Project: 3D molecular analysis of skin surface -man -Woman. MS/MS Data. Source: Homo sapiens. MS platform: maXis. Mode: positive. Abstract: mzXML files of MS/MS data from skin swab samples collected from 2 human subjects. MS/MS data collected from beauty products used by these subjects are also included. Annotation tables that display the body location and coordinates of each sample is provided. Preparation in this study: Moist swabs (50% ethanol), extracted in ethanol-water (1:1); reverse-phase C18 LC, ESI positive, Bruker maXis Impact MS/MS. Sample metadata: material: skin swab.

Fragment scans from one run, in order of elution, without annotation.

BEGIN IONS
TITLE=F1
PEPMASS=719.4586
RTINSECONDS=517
717.502 100
717.449 87
460.215 79
649.438 79
715.697 79
605.466 76
534.375 74
716.485 74
283.790 73
411.267 71
521.311 68
307.138 65
394.299 65
687.415 65
END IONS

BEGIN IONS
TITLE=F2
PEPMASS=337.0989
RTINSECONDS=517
203.109 100
269.934 93
332.915 84
319.234 82
335.174 82
147.113 75
334.286 61
244.784 59
269.277 59
254.231 52
334.865 32
END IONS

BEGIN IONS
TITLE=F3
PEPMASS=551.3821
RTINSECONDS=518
549.367 100
407.312 29
408.361 27
318.796 24
548.399 24
408.832 22
385.362 21
211.095 19
430.216 19
549.325 19
408.301 19
549.465 19
117.072 18
284.122 18
END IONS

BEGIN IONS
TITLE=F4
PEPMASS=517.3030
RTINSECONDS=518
449.320 100
515.366 56
235.122 29
451.330 28
242.928 27
473.342 26
398.682 24
515.446 24
450.325 24
325.193 23
243.944 21
379.307 20
491.131 20
305.171 17
END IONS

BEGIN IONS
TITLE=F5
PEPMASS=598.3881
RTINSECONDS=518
595.914 100
596.432 100
185.060 82
317.139 80
595.349 76
105.074 74
321.235 70
191.100 65
326.180 65
409.343 65
430.943 65
175.955 62
261.106 62
97.063 61
END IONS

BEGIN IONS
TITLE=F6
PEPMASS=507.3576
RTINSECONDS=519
507.362 100
505.391 22
505.351 21
195.091 17
226.945 16
225.111 14
491.400 14
207.117 13
209.118 13
226.981 12
296.238 12
187.006 12
374.901 11
433.123 10
END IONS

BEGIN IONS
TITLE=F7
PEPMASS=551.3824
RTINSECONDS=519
549.383 100
309.179 22
549.289 22
507.663 19
410.306 19
503.492 18
548.330 18
251.134 17
321.934 17
425.802 17
294.948 16
257.130 15
393.311 15
256.018 15
END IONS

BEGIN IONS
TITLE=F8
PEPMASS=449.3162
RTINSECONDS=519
447.323 100
407.332 69
243.950 65
447.385 57
429.375 54
335.105 51
271.260 50
352.841 50
121.101 49
402.354 47
389.389 46
87.092 44
256.856 44
433.339 44
END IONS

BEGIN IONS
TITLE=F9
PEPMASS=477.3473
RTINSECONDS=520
101.057 100
425.482 87
467.058 85
475.401 81
440.336 70
475.288 70
249.110 67
158.959 63
475.347 57
419.272 50
447.233 46
250.110 39
404.173 30
END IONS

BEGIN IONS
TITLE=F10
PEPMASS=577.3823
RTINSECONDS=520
574.375 100
507.368 91
307.204 52
361.272 52
279.221 51
279.095 50
508.354 47
408.940 45
521.372 44
321.162 43
339.976 42
368.290 41
557.456 41
339.279 37
END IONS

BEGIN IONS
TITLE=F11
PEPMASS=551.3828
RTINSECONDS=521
551.390 100
549.367 19
187.938 16
188.999 14
180.986 12
432.676 12
542.289 11
144.159 11
251.178 11
282.898 11
448.547 11
259.013 10
522.360 9
354.888 9
END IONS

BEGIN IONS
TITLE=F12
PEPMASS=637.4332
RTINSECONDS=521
637.442 100
362.923 25
226.953 23
430.917 18
634.415 17
462.061 16
369.241 15
253.147 15
311.299 14
382.219 14
387.244 14
635.431 14
123.080 13
635.392 13
END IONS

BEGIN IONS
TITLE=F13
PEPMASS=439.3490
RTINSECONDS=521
439.355 100
189.160 19
193.194 16
159.117 14
133.105 14
135.114 14
423.361 13
424.366 13
183.108 12
227.182 12
437.263 12
121.096 11
243.214 11
325.307 10
END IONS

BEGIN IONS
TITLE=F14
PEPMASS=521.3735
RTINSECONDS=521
521.380 100
519.370 25
167.029 24
96.060 24
363.022 23
379.997 18
337.163 16
420.316 16
295.198 15
369.260 15
153.090 13
455.835 13
450.328 13
501.029 13
END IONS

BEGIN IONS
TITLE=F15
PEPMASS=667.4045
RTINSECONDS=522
599.425 100
665.465 93
664.471 55
600.423 52
621.402 51
622.425 46
664.482 40
663.473 40
667.410 36
284.269 30
421.349 28
598.492 28
211.094 27
404.949 26
END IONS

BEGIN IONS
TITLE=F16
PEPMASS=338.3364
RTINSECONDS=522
338.337 100
321.322 42
127.150 41
255.250 37
336.186 35
240.095 34
254.251 33
295.106 32
303.303 32
322.316 31
135.117 29
267.090 29
185.811 25
323.340 22
END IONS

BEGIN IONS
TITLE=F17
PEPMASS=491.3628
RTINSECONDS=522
489.348 100
489.458 69
488.379 59
489.379 58
159.115 55
336.064 55
152.849 51
436.194 51
459.335 51
234.061 50
421.223 50
488.352 48
323.121 43
235.113 42
END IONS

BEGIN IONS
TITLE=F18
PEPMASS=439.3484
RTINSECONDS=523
439.354 100
185.084 25
95.081 22
147.901 22
165.128 22
206.156 22
187.143 20
121.101 20
423.817 19
437.276 19
437.242 19
437.319 19
236.216 18
259.196 17
END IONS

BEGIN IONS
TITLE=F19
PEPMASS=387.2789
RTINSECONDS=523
387.284 100
269.091 33
159.115 25
319.166 24
385.290 24
184.887 24
211.844 23
END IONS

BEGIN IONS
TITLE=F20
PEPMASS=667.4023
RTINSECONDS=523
599.430 100
665.453 73
600.427 69
621.406 44
181.126 43
664.487 38
159.118 36
649.483 32
95.091 30
515.361 30
531.402 30
481.351 29
663.485 29
665.509 29
END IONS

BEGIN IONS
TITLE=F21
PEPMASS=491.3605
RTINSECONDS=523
488.334 100
117.113 76
190.092 63
489.347 57
489.272 46
396.745 42
235.125 40
336.886 35
487.820 33
359.282 31
457.793 29
477.366 23
479.076 16
484.910 16
END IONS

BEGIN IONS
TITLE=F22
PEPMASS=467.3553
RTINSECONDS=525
467.360 100
414.810 27
465.310 22
411.347 18
344.213 17
361.080 17
425.881 16
135.159 16
308.686 16
447.225 16
464.340 16
465.147 16
465.343 16
176.075 15
END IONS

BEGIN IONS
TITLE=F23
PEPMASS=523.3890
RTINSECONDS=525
523.393 100
435.115 31
521.369 28
498.939 27
149.092 25
392.960 23
169.018 22
108.982 20
521.410 19
520.379 17
276.961 16
516.835 16
462.186 14
509.401 12
END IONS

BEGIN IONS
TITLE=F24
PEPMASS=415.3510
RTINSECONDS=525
413.287 100
161.127 86
301.230 69
156.097 68
413.166 68
171.900 65
337.277 65
211.138 57
413.393 57
296.246 52
375.286 52
282.979 51
175.128 49
297.226 49
END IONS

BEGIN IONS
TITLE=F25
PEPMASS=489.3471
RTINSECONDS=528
489.353 100
233.115 22
234.111 12
487.342 11
487.376 11
486.273 9
429.899 8
455.241 8
341.957 7
377.379 7
384.441 7
379.319 7
351.045 6
81.004 6
END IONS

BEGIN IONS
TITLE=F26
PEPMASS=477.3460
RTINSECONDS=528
477.353 100
475.343 13
267.263 11
413.271 9
400.325 9
475.181 9
455.343 8
475.128 8
442.222 7
351.731 7
379.931 7
418.979 7
460.253 7
475.519 7
END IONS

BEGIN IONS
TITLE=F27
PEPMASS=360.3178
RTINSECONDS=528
360.322 100
226.955 35
270.284 20
163.079 19
161.148 19
158.944 16
158.963 15
358.283 15
314.055 14
354.248 12
267.269 11
END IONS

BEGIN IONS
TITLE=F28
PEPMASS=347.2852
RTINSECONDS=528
202.010 100
257.102 97
287.314 97
345.248 82
169.920 79
345.211 67
216.162 64
END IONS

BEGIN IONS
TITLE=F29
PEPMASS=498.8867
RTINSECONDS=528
226.948 100
430.910 66
158.962 60
362.932 57
155.962 48
159.980 47
413.991 43
86.880 41
497.281 38
367.275 37
482.379 37
483.385 35
179.138 34
184.890 33
END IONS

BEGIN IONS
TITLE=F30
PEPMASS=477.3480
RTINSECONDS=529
477.355 100
475.324 15
399.163 11
443.700 11
327.220 11
474.365 10
344.859 9
262.988 8
475.306 8
468.311 7
377.363 7
456.120 7
470.567 7
411.937 6
END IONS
